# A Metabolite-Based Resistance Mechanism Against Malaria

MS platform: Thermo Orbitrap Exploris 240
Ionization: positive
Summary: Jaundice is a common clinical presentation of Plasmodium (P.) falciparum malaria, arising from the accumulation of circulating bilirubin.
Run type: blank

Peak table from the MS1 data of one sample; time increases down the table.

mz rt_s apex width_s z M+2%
394.3153 219 9.1e3 7 - -
393.2968 219 9.1e3 10 - -
161.9692 220 9.7e3 15 - -
130.0972 221 1.8e4 25 - -
394.3447 221 1.1e4 43 - -
126.1023 222 7.1e4 13 - -
112.0866 222 3.5e4 13 - -
167.0924 222 1.1e4 7 - -
81.0445 223 9.6e4 5 - -
113.0706 223 6.7e4 5 - -
332.3173 223 2.0e4 34 - -
166.0971 223 1.2e4 17 - -
80.9476 224 1.3e4 154 - -
116.0815 224 1.1e4 22 - -
498.3989 224 9.1e3 21 - -
399.2496 225 9.3e3 20 - -
158.1172 226 1.4e4 220 - -
137.0455 226 9.7e3 62 - -
702.5344 226 9.7e3 34 - -
170.0961 227 2.9e4 273 - -
197.1029 227 1.2e4 18 - -
410.3467 227 1.1e4 74 - -
351.3291 227 1.0e4 116 - -
183.1124 227 9.4e3 13 - -
213.1593 227 9.3e3 107 - -
314.2683 227 9.3e3 20 - -
322.2580 227 9.2e3 41 - -
91.0056 228 1.1e4 5 - -
281.1954 229 9.7e3 18 - -
255.1587 229 9.3e3 19 - -
81.0445 231 6.3e4 4 - -
119.0812 231 2.3e4 13 - -
360.2009 233 2.0e4 20 - -
221.1694 234 2.8e4 20 - -
91.0056 236 9.4e3 13 - -
243.6841 237 2.8e4 23 - -
102.0547 237 1.3e4 121 - -
601.4702 237 9.4e3 37 - -
258.1694 238 1.3e4 18 - -
186.1484 238 1.2e4 43 - -
221.6710 238 1.0e4 8 - -
318.1904 239 1.2e4 45 - -
270.1906 239 1.1e4 147 - -
243.1824 240 7.6e4 30 - -
296.1698 240 1.0e4 72 - -
112.0866 242 4.2e4 6 - -
274.1460 242 9.8e3 24 - -
327.2007 242 9.7e3 58 - -
394.3445 242 9.7e3 6 - -
496.3832 242 9.4e3 11 - -
81.0445 243 9.2e4 6 - -
126.1023 243 7.9e4 6 - -
103.0863 243 5.5e4 6 - -
156.0764 243 3.1e4 7 - -
71.0602 243 1.9e4 7 - -
332.3435 243 1.7e4 172 - -
68.0493 243 1.4e4 10 - -
502.8488 243 9.2e3 20 - -
113.0707 244 7.1e4 7 - -
166.0971 244 1.1e4 11 - -
96.0554 244 1.0e4 7 - -
248.1429 244 1.0e4 42 - -
394.3418 246 1.8e4 46 - -
160.1329 246 1.0e4 20 - -
112.0177 246 9.1e3 16 - -
144.1380 247 1.0e4 28 - -
210.1115 247 1.0e4 7 - -
412.2897 248 9.8e3 17 - -
131.0812 248 8.3e4 4 - -
86.0791 248 4.5e4 4 - -
322.2581 248 9.3e3 42 - -
123.0995 249 9.5e3 24 - -
332.3188 250 1.8e4 50 - -
484.3833 252 9.5e3 70 - -
202.9732 253 3.3e4 10 - -
203.9707 253 1.6e4 13 - -
210.1120 253 1.4e4 8 - -
201.9753 254 4.3e4 10 - -
107.9665 254 1.9e4 12 - -
452.3573 254 1.2e4 79 - -
268.1749 254 1.1e4 57 - -
281.1953 254 1.1e4 37 - -
81.0445 255 7.5e4 5 - -
332.3187 255 1.9e4 31 - -
127.0724 255 1.6e4 25 - -
87.0914 256 1.0e5 7 - -
139.9144 256 9.9e3 8 - -
385.2982 257 1.3e4 75 - -
287.1537 258 6.4e4 235 - -
480.3339 258 1.8e4 95 - -
126.1022 259 6.8e4 8 - -
498.3990 260 1.1e4 33 - -
394.3453 260 1.1e4 59 - -
183.1124 261 9.7e3 5 - -
179.0634 261 9.4e3 76 - -
190.9569 261 1.3e4 180 - -
86.0791 262 1.0e5 5 - -
103.0863 262 9.2e4 4 - -
153.1132 262 7.6e4 7 - -
81.0445 262 6.8e4 4 - -
112.0867 262 6.7e4 8 - -
173.1069 262 1.4e4 385 - -
210.1120 262 1.3e4 6 - -
80.9476 262 1.1e4 51 - -
273.1668 262 1.0e4 30 - -
112.0503 262 9.9e3 31 - -
102.0740 262 9.7e3 10 - -
284.9103 262 9.6e3 30 - -
496.3835 262 9.3e3 27 - -
173.1168 264 1.8e4 197 - -
186.1121 264 9.9e3 5 - -
210.1119 265 1.5e4 4 - -
287.1460 265 1.3e4 112 - -
260.1258 265 1.2e4 60 - -
121.0871 265 1.0e4 14 - -
268.1749 265 9.3e3 17 - -
299.1821 266 1.2e4 39 - -
425.2865 266 1.1e4 52 - -
256.2266 267 1.1e4 147 - -
284.3306 267 1.0e4 119 - -
332.3180 268 1.6e4 30 - -
221.1694 268 1.0e4 8 - -
652.4098 268 1.0e4 14 - -
145.9540 268 1.0e4 22 - -
126.1023 269 8.1e4 6 - -
113.0707 269 7.1e4 4 - -
176.9518 269 9.8e3 52 - -
134.0980 270 1.2e4 17 - -
225.1593 270 1.2e4 42 - -
222.1120 271 9.6e3 11 - -
328.2322 272 1.1e4 19 - -
485.3577 273 1.8e4 27 - -
243.6841 273 1.5e4 18 - -
546.8750 273 9.3e3 11 - -
352.2322 273 1.1e4 133 - -
207.1587 274 1.0e4 21 - -
96.9215 274 9.9e3 30 - -
210.1101 275 1.1e4 36 - -
214.1433 275 1.1e4 107 - -
209.2008 276 1.1e4 98 - -
185.1280 277 1.2e4 159 - -
541.4492 277 1.1e4 97 - -
312.3255 277 9.1e3 13 - -
157.1332 278 1.1e4 53 - -
146.1173 279 1.1e4 19 - -
446.2586 279 9.9e3 22 - -
131.0812 280 1.0e5 6 - -
103.0863 280 5.1e4 6 - -
172.0994 280 1.6e4 21 - -
109.0750 280 1.3e4 29 - -
183.0997 280 1.1e4 31 - -
87.0914 281 7.7e4 6 - -
81.0445 281 5.1e4 6 - -
112.0867 281 2.5e4 11 - -
86.0836 281 2.2e4 8 - -
383.3300 281 1.0e4 15 - -
111.5189 282 4.3e4 215 - -
342.2113 282 1.1e4 10 - -
253.1277 282 1.0e4 61 - -
306.0266 283 1.3e4 24 - -
230.2474 283 1.2e4 80 - -
433.2828 283 1.2e4 240 - -
333.2993 283 1.1e4 34 - -
127.0724 283 1.1e4 44 - -
244.2266 283 1.1e4 18 - -
172.0969 283 9.8e3 4 - -
343.3311 283 9.6e3 15 - -
314.2167 283 9.6e3 61 - -
224.1277 283 9.2e3 31 - -
332.3181 284 1.9e4 47 - -
447.3419 284 1.4e4 176 - -
270.1542 284 1.3e4 66 - -
354.2478 284 1.1e4 267 - -
452.3574 285 1.1e4 10 - -
112.0178 285 1.1e4 42 - -
686.1995 285 1.0e4 61 - -
265.1641 285 1.1e4 96 - -
832.2386 285 9.1e3 7 - -
172.1089 286 5.9e4 4 - -
125.0971 286 1.7e4 11 - -
91.0056 286 1.2e4 47 - -
345.1327 286 1.1e4 31 - -
255.1588 286 1.0e4 14 - -
186.1484 287 1.0e4 53 - -
453.3245 287 9.4e3 14 - -
268.1035 287 9.2e3 60 - -
402.2325 288 1.2e4 247 - -
162.1121 288 1.0e4 19 - -
161.1281 288 9.8e3 27 - -
86.0836 289 1.6e4 5 - -
119.0812 289 1.6e4 8 - -
245.1136 289 1.4e4 46 - -
177.1130 289 1.1e4 15 - -
186.1121 289 1.0e4 30 - -
438.3415 289 9.9e3 30 - -
169.0968 289 9.9e3 59 - -
131.0812 290 1.0e5 4 - -
128.1179 290 9.3e4 8 - -
87.0914 290 7.8e4 6 - -
126.1020 290 5.6e4 8 - -
103.0863 290 5.0e4 4 - -
86.0791 290 4.6e4 6 - -
172.1104 290 3.9e4 20 - -
173.1031 290 2.7e4 17 - -
760.2182 290 1.4e4 98 - -
109.0758 290 1.3e4 9 - -
130.0972 290 1.2e4 11 - -
384.7713 290 9.9e3 16 - -
187.9839 290 9.3e3 41 - -
172.1009 291 4.9e4 11 - -
137.0690 291 1.7e4 18 - -
231.0834 291 1.7e4 34 - -
387.2959 291 1.1e4 12 - -
500.3784 291 1.0e4 19 - -
101.0594 291 1.0e4 17 - -
708.4925 292 4.2e4 54 - -
125.0973 292 2.7e4 11 - -
277.2004 292 2.0e4 134 - -
216.0698 292 1.9e4 22 - -
421.1064 292 1.7e4 17 - -
396.3577 292 1.5e4 44 - -
420.2696 292 1.4e4 32 - -
227.1274 292 1.3e4 181 - -
98.0598 292 1.0e4 8 - -
81.0445 293 6.5e4 6 - -
399.1245 293 2.1e4 14 - -
501.3621 293 2.0e4 12 - -
71.0602 293 1.5e4 8 - -
286.9820 293 1.4e4 17 - -
263.0811 293 1.1e4 113 - -
206.1383 293 1.0e4 15 - -
79.0210 293 9.8e3 6 - -
401.2619 293 9.7e3 9 - -
157.1696 293 9.4e3 36 - -
274.0311 294 3.1e4 20 - -
275.0289 294 2.0e4 18 - -
196.1059 294 1.8e4 16 - -
315.0575 294 1.7e4 25 - -
276.0264 294 1.5e4 15 - -
297.0107 294 1.2e4 14 - -
437.0802 294 1.2e4 14 - -
183.1488 294 1.2e4 175 - -
318.1905 294 1.1e4 42 - -
302.9559 294 1.1e4 12 - -
401.1197 294 1.0e4 8 - -
284.9605 294 9.3e3 5 - -
144.1380 294 9.1e3 15 - -
155.0795 295 3.4e4 19 - -
170.1284 295 1.5e4 107 - -
403.2907 295 1.4e4 28 - -
308.2789 295 1.3e4 296 - -
181.1695 295 1.3e4 147 - -
204.1127 295 1.2e4 29 - -
399.2494 295 1.2e4 27 - -
288.1570 295 1.1e4 76 - -
477.3090 295 1.1e4 43 - -
615.4858 295 1.1e4 172 - -
201.1593 295 1.1e4 110 - -
351.3291 295 1.0e4 20 - -
212.1059 296 2.3e4 29 - -
155.1063 296 1.8e4 277 - -
468.3750 296 1.3e4 19 - -
356.2636 296 1.2e4 73 - -
446.2585 296 1.1e4 38 - -
264.0023 296 1.0e4 23 - -
196.1440 296 9.8e3 10 - -
198.1596 296 2.7e4 88 - -
184.1440 296 2.4e4 41 - -
342.3107 296 2.3e4 79 - -
232.0437 296 1.8e4 21 - -
172.1135 296 1.6e4 15 - -
139.1147 296 1.4e4 16 - -
211.1437 296 1.1e4 146 - -
375.3040 297 3.2e4 86 - -
206.0663 297 1.8e4 53 - -
169.0840 297 1.2e4 9 - -
430.3630 297 1.2e4 81 - -
709.4958 297 1.2e4 73 - -
366.1372 297 1.1e4 6 - -
214.1433 297 1.0e4 71 - -
128.1067 297 9.7e3 13 - -
686.1993 297 9.1e3 61 - -
296.1697 298 1.1e4 25 - -
281.1953 298 9.2e3 32 - -
304.2949 299 1.8e4 16 - -
243.1824 299 9.9e3 6 - -
275.1097 300 1.3e4 105 - -
385.2981 300 9.2e3 111 - -
312.2526 300 9.1e3 8 - -
148.0965 301 1.9e4 24 - -
384.7713 301 1.2e4 32 - -
440.3572 301 1.0e4 107 - -
452.3572 301 1.0e4 83 - -
187.9821 301 9.4e3 45 - -
410.3467 301 9.3e3 45 - -
187.1073 302 9.4e3 18 - -
722.5076 303 1.5e4 68 - -
295.0211 303 1.1e4 12 - -
183.1124 303 1.0e4 12 - -
707.4895 304 9.1e4 90 - -
87.0914 304 7.0e4 15 - -
141.1230 304 1.6e4 20 - -
293.1953 304 1.6e4 362 - -
197.1281 304 1.3e4 9 - -
109.1009 304 9.4e3 4 - -
204.1226 305 2.8e4 26 - -
210.1122 305 1.9e4 37 - -
328.2320 305 1.1e4 13 - -
166.0971 305 1.1e4 12 - -
300.2276 305 9.8e3 53 - -
117.0656 305 9.5e3 47 - -
176.9519 305 9.5e3 7 - -
284.0656 306 1.2e4 13 - -
183.0825 306 9.7e3 7 - -
141.1132 306 9.5e3 10 - -
91.1066 307 1.4e4 19 - -
234.2211 307 9.8e3 102 - -
316.2111 307 9.6e3 15 - -
126.1023 308 3.5e4 13 - -
282.0701 308 3.0e4 15 - -
273.0394 308 1.5e4 18 - -
68.0493 308 1.1e4 12 - -
102.0547 308 1.1e4 28 - -
408.3312 308 1.1e4 72 - -
89.0707 308 2.7e4 25 - -
382.2791 308 1.1e4 184 - -
171.1206 308 1.1e4 18 - -
225.1593 308 1.1e4 69 - -
131.0812 309 9.3e4 6 - -
128.1179 309 7.0e4 12 - -
86.0791 309 3.5e4 15 - -
86.0836 309 2.3e4 12 - -
272.0415 309 1.4e4 17 - -
354.3108 309 1.3e4 41 - -
130.0972 309 1.3e4 15 - -
119.0812 309 1.2e4 12 - -
279.9973 309 1.0e4 7 - -
271.3101 309 1.0e4 6 - -
192.1590 311 1.5e4 82 - -
81.0445 312 5.7e4 6 - -
546.3730 313 1.0e4 58 - -
110.0710 315 6.8e4 16 - -
113.0706 315 2.8e4 16 - -
393.3382 316 3.5e4 14 - -
243.1822 317 9.9e3 6 - -
260.1257 317 9.1e3 13 - -
340.2320 319 9.3e3 12 - -
332.3197 320 1.3e4 10 - -
152.1066 320 9.5e3 15 - -
91.0056 320 1.0e4 13 - -
299.1823 321 9.2e3 10 - -
230.2473 322 9.8e3 19 - -
183.1124 322 9.1e3 46 - -
178.0351 323 1.1e4 178 - -
688.5185 323 1.0e4 15 - -
124.0866 324 7.0e4 5 - -
332.3174 324 1.6e4 32 - -
71.0602 324 1.5e4 14 - -
87.0914 325 9.9e4 5 - -
131.0812 325 8.9e4 4 - -
110.0710 325 5.6e4 6 - -
126.1020 325 4.2e4 3 - -
103.0863 325 3.8e4 4 - -
86.0791 325 3.2e4 4 - -
81.0445 325 2.6e4 7 - -
87.0550 325 2.2e4 7 - -
86.0836 325 1.5e4 12 - -
123.9404 326 1.2e4 43 - -
214.1797 326 1.0e4 47 - -
287.1459 326 9.9e3 13 - -
199.1437 327 9.4e3 11 - -
116.0816 330 1.1e4 27 - -
243.2789 331 2.3e4 37 - -
193.1430 331 1.4e4 250 - -
209.2007 331 1.1e4 25 - -
139.9143 332 1.7e4 44 - -
194.8544 332 1.3e4 38 - -
245.1855 332 1.0e4 23 - -
329.0044 332 1.0e4 42 - -
223.2163 332 9.9e3 23 - -
281.1952 332 9.8e3 82 - -
124.0866 333 5.4e4 4 - -
141.1230 333 1.2e4 18 - -
60.0636 333 1.0e4 122 - -
368.2191 334 2.4e4 28 - -
74.0865 334 1.1e4 14 - -
327.9271 334 9.7e3 7 - -
403.2905 334 9.5e3 12 - -
174.1273 334 9.4e3 17 - -
314.2683 334 9.2e3 9 - -
144.1016 334 3.6e4 24 - -
721.5050 334 3.0e4 69 - -
112.8954 334 2.6e4 43 - -
291.0835 334 1.5e4 17 - -
158.1172 334 1.2e4 112 - -
333.2993 334 1.1e4 76 - -
357.2390 334 9.7e3 59 - -
282.0701 335 2.6e4 17 - -
196.1327 335 1.4e4 27 - -
272.0415 335 1.3e4 21 - -
